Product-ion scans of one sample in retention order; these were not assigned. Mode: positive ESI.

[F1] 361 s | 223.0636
mz	209.013	202.108	184.149	145.137	67.072
norm. int.	100	61	58	53	58

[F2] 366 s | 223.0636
mz	209.012	204.140	173.528	173.518	168.685	168.284	80.220	80.099
norm. int.	17	13	73	100	13	15	14	14

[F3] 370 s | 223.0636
mz	217.827	201.963	161.986	158.147	133.099	127.836	84.960	67.016	66.029	57.986
norm. int.	78	77	74	85	72	75	100	71	73	78

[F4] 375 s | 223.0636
mz	173.522	170.759	164.080	118.288	117.892	89.237	85.210	84.960	55.152	52.809	52.133
norm. int.	100	8	8	7	7	8	8	12	8	8	7

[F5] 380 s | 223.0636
mz	209.013	170.196	158.192	128.022	110.084	90.987	84.960
norm. int.	100	60	58	57	59	57	66

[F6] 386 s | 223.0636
mz	112.907	100.117	70.953	68.032
norm. int.	85	100	69	73

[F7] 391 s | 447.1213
mz	341.403	235.057	228.752	211.779	204.974	149.019	87.980	77.063	65.942
norm. int.	2	17	2	2	3	100	3	3	2

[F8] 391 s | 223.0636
mz	135.863	120.080	92.972	64.944
norm. int.	100	87	99	89

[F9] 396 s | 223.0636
mz	191.239	149.024	140.944	118.947	71.897	68.917
norm. int.	82	99	92	86	85	100

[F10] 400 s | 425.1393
mz	329.399	295.961	272.840	235.055	167.017	149.019	146.121	124.877	124.856	112.051	102.018	96.099
norm. int.	2	1	1	10	1	100	1	1	1	1	1	1

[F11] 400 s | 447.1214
mz	387.369	273.980	255.232	235.055	149.019	141.832	84.077	75.885
norm. int.	2	2	2	20	100	2	2	2

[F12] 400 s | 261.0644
mz	253.889	208.264	205.040	197.034	187.029	179.023	161.012	145.018	145.012	143.002	138.957	134.997	124.992	119.002	116.987	100.992	98.976	81.970
norm. int.	2	3	3	5	8	44	50	5	2	31	2	4	8	25	9	100	17	2

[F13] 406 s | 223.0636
mz	149.024	93.958	85.895	75.926
norm. int.	100	61	58	56

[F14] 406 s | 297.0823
mz	283.033	267.000	236.763	231.824	230.121	84.960	83.987	65.037
norm. int.	100	59	21	20	22	26	19	23

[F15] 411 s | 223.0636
mz	206.953	180.218	149.024	120.148	84.082	70.896	69.986
norm. int.	99	98	100	92	99	92	97

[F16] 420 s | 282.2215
mz	282.222	200.037	134.097	90.861
norm. int.	100	6	48	5

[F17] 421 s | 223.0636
mz	173.528	173.518	173.115	159.202	154.563	149.305	114.737	108.371	87.807	87.498	78.042	70.467	63.393	55.809	53.340	52.807	51.437
norm. int.	66	100	20	21	19	24	19	21	20	18	17	19	20	21	23	21	22

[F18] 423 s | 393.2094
mz	393.210	292.831	266.068	182.171	131.132
norm. int.	100	5	4	4	4

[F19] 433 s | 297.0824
mz	283.033	147.897	96.019	92.995	51.963
norm. int.	100	16	15	16	15

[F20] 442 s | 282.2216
mz	282.222	159.033	150.897	149.037	134.097	97.105	86.990	75.992
norm. int.	100	5	6	5	52	5	6	5

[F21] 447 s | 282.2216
mz	282.222	176.547	173.522	134.097	128.413	93.325	70.160	62.585	60.430	57.588	52.386	51.161
norm. int.	100	4	57	29	5	5	4	4	4	5	4	5

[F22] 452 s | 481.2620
mz	481.262	435.494	349.939	283.171	279.294	269.738	238.057	183.220	162.039	105.993	64.939	53.974
norm. int.	100	1	1	1	1	1	1	1	2	1	1	1

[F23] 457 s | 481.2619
mz	481.262	335.108	263.100	138.898	119.838
norm. int.	100	7	7	7	6

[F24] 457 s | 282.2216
mz	282.222	270.002	211.137	190.075	134.097
norm. int.	100	6	12	5	42

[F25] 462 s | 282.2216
mz	282.222	208.883	198.151	134.097	80.934
norm. int.	100	5	6	40	6

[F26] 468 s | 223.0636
mz	149.025	111.020	71.914	55.021
norm. int.	90	100	81	86

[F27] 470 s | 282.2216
mz	282.222	245.268	234.952	211.137	210.129	175.046	134.097	70.891	70.081	65.893
norm. int.	100	5	6	10	6	5	35	5	4	4

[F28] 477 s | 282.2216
mz	282.222	244.278	212.769	211.137	171.185	134.097	114.962	88.962	59.991	59.989
norm. int.	100	5	5	9	7	48	10	6	6	5

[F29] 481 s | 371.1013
mz	313.873	285.011	282.208	91.058	59.902
norm. int.	20	100	20	38	18

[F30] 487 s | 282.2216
mz	282.222	278.859	235.827	220.840	211.136	204.897	187.963	159.961	154.185	143.875	134.097	118.902	113.129
norm. int.	100	5	6	6	7	5	5	6	5	6	42	7	5

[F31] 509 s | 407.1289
mz	235.057	217.046	149.019	52.035
norm. int.	23	5	100	5

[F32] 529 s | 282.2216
mz	282.222	211.137	186.831	135.081	134.097	118.088	112.984	103.128
norm. int.	100	22	5	5	51	6	5	5

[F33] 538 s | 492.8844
mz	383.406	228.108	220.935	136.917	124.163	94.051	90.977	74.028	60.026
norm. int.	14	15	100	12	14	11	68	12	12

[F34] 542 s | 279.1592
mz	242.992	219.057	197.922	186.924	176.940	158.929	149.024	84.960	84.958	82.009	80.948
norm. int.	4	37	5	7	8	12	100	23	5	4	7

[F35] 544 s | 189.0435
mz	131.129	102.971	84.960	74.886	67.074
norm. int.	6	8	100	5	5

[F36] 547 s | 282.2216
mz	282.222	211.137	197.135	182.143	134.098	87.891	84.960
norm. int.	100	8	5	5	47	5	28

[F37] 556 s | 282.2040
mz	251.183	250.178	211.137	141.862	134.098	92.891	77.953
norm. int.	7	100	3	2	14	2	2

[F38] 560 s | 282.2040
mz	250.178	211.138	134.098	91.091	78.954
norm. int.	100	5	24	4	4

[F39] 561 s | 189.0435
mz	143.019	137.050	127.101	117.004	97.908	92.950	84.960
norm. int.	5	5	5	5	5	7	100

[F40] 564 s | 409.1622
mz	409.163	378.362	149.900	108.019	92.115	90.977	80.949
norm. int.	100	5	5	4	4	27	9

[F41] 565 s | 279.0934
mz	279.093	232.928	220.060	219.057	205.065	204.934	201.047	195.783	186.922	176.939	158.928	149.023	84.960	80.948	60.029
norm. int.	74	1	2	100	1	2	22	1	1	2	8	34	9	5	1

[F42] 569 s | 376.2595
mz	376.260	358.250	303.192	302.186	293.186	292.202	275.178	274.193	218.130	210.113	209.128	69.955
norm. int.	100	3	2	47	24	19	9	2	2	3	18	2

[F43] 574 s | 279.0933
mz	279.093	236.173	232.929	226.896	224.831	220.061	219.057	204.935	201.048	186.924	180.111	176.940	166.200	158.929	149.023	141.939	84.960	80.949
norm. int.	82	25	5	3	3	3	100	6	27	6	4	12	2	12	70	3	17	10

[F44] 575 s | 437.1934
mz	437.193	201.140	199.823	173.521	141.498	93.140	92.357	74.596	73.288	50.589
norm. int.	100	5	5	29	6	5	5	6	5	5

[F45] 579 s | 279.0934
mz	279.093	225.901	223.015	219.057	204.934	201.046	186.924	176.940	158.929	149.023	84.960	80.949	80.035	51.903
norm. int.	70	3	3	100	6	25	6	13	14	75	20	11	3	3

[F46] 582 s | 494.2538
mz	473.576	437.195	279.809	193.806	135.081	133.065	129.055	119.086	107.086	90.977	80.050
norm. int.	1	12	1	1	14	2	1	59	2	2	100

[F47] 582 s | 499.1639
mz	471.170	453.158	365.093	295.085	277.075	265.076	259.064	251.059	233.050	203.024	185.012	161.012	158.964	143.002	124.991	116.987	98.976	90.977
norm. int.	23	32	14	23	39	10	39	37	19	16	76	37	32	100	47	11	51	38

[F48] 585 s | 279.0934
mz	279.093	250.940	242.065	237.256	232.930	219.057	204.935	201.047	186.924	176.940	158.929	149.023	137.834	121.079	84.960	80.949	62.095
norm. int.	67	4	3	3	5	100	13	26	4	11	20	78	3	3	24	14	3

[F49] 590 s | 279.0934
mz	279.093	232.929	219.057	204.934	201.048	186.924	182.817	176.940	158.929	149.024	84.960	80.949
norm. int.	71	4	100	10	17	3	3	18	21	92	33	17

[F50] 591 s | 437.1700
mz	437.171	303.120	254.012	161.969	99.895	90.977	51.928
norm. int.	95	100	5	5	5	22	5

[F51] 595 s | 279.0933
mz	279.094	275.188	262.022	232.929	228.133	219.057	214.918	204.935	201.047	186.924	180.075	176.940	166.030	158.928	157.927	149.023	84.960	80.949
norm. int.	71	4	3	4	3	100	4	6	25	14	3	15	3	23	3	97	28	15

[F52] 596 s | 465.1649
mz	465.165	394.849	268.729	255.999	195.168	189.061	90.977	53.056	53.002
norm. int.	100	1	1	1	1	1	1	1	1

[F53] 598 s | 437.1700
mz	437.173	428.407	303.121	236.062	202.255	182.050	94.879	90.977	90.883	81.912	72.975
norm. int.	100	7	8	5	6	6	5	13	5	6	5

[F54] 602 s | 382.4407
mz	382.441	337.134	326.382	324.365	290.032	282.318	245.122	238.954	186.223	154.069	142.160	64.911	64.075	60.079	57.927
norm. int.	100	2	6	2	1	2	2	1	2	1	6	1	2	1	1

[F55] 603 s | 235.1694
mz	235.169	219.138	180.110	179.107	175.028	163.076	147.033	123.044	115.007	103.007	84.960
norm. int.	52	3	3	100	1	4	2	17	2	1	7

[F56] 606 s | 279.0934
mz	279.093	268.793	232.929	219.057	204.935	201.046	186.924	176.940	158.928	149.023	84.960	80.949	80.912
norm. int.	57	3	6	78	15	20	5	17	23	100	32	18	4

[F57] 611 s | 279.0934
mz	279.094	232.930	219.057	214.919	204.935	201.048	186.924	176.940	158.928	149.023	138.083	88.024	84.960	80.948	76.069
norm. int.	59	14	86	5	15	22	6	21	24	100	3	3	32	23	3

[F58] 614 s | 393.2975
mz	393.301	376.109	296.928	232.929	227.101	173.022	94.119	84.898	77.113
norm. int.	30	31	27	100	29	26	25	24	24

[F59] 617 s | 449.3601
mz	449.360	309.206	299.274	234.007	181.964	91.960	90.977	54.017
norm. int.	100	33	7	8	7	6	29	6

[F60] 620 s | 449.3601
mz	449.360	399.665	357.852	309.206	197.156	137.920	101.912	99.885	90.977	55.991
norm. int.	100	5	6	27	5	5	5	5	23	5

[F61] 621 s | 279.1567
mz	232.929	219.057	214.919	204.935	201.048	186.924	176.940	171.063	158.929	149.024	102.971	84.960	80.949	77.911
norm. int.	6	43	2	4	10	4	9	2	18	100	2	15	9	2

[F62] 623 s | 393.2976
mz	322.254	272.249	232.930	214.919	126.053	73.030
norm. int.	48	49	100	69	73	43

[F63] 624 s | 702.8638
mz	661.809	556.399	302.190	266.843	226.952	220.936	158.964	90.977
norm. int.	4	4	4	4	100	6	43	25

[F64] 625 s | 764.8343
mz	451.475	316.722	315.157	288.922	275.143	247.027	232.801	226.953	225.867	220.935	191.236	157.946	90.977
norm. int.	3	3	3	100	3	3	3	4	3	31	3	3	22

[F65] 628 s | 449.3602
mz	449.361	423.476	418.722	310.209	309.204	161.830	90.977
norm. int.	100	2	2	3	31	2	9

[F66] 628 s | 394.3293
mz	173.529	173.519	110.973	103.995	86.183	72.475	60.095	50.487
norm. int.	34	100	12	10	13	9	10	11

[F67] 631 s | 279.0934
mz	279.093	250.940	232.930	222.946	219.057	204.935	201.046	188.165	186.924	176.940	158.928	149.023	84.960	80.948	62.053
norm. int.	56	3	15	4	82	14	21	3	12	20	29	100	31	22	3

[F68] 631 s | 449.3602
mz	449.361	314.809	310.210	309.204	280.345	259.947	201.996	169.048	136.152	129.960	90.977	59.059
norm. int.	100	1	1	30	1	1	1	1	1	1	4	1

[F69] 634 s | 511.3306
mz	361.190	357.195	344.183	343.179	325.169	294.880	275.896	235.049	221.034	220.934	217.038	203.023	188.839	185.012	167.002	158.964	148.171	90.977
norm. int.	7	2	6	78	23	2	2	2	25	3	7	100	1	33	2	2	2	11

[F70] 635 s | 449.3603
mz	449.361	310.207	309.204	169.047	90.977
norm. int.	100	3	34	1	2

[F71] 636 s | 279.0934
mz	279.094	232.929	220.062	219.057	204.935	203.903	201.048	186.924	176.940	175.909	158.928	149.023	132.930	84.960	80.949	51.926
norm. int.	55	8	4	92	18	4	17	7	16	4	34	100	4	33	19	3

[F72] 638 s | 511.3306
mz	361.190	357.195	344.184	343.179	326.172	325.169	289.195	235.049	221.033	220.934	217.039	203.023	185.012	159.033	90.977
norm. int.	10	6	7	83	2	27	1	4	31	2	6	100	33	1	7

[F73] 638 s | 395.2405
mz	354.322	288.858	143.058	137.956	137.016	109.026	90.944	74.030	66.972
norm. int.	95	93	84	100	88	95	99	86	86

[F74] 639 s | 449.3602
mz	449.361	310.208	309.204	169.047	90.977
norm. int.	100	2	33	1	2

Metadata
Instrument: Thermo Fusion
Material: metabolite standards
Run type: standard
Title: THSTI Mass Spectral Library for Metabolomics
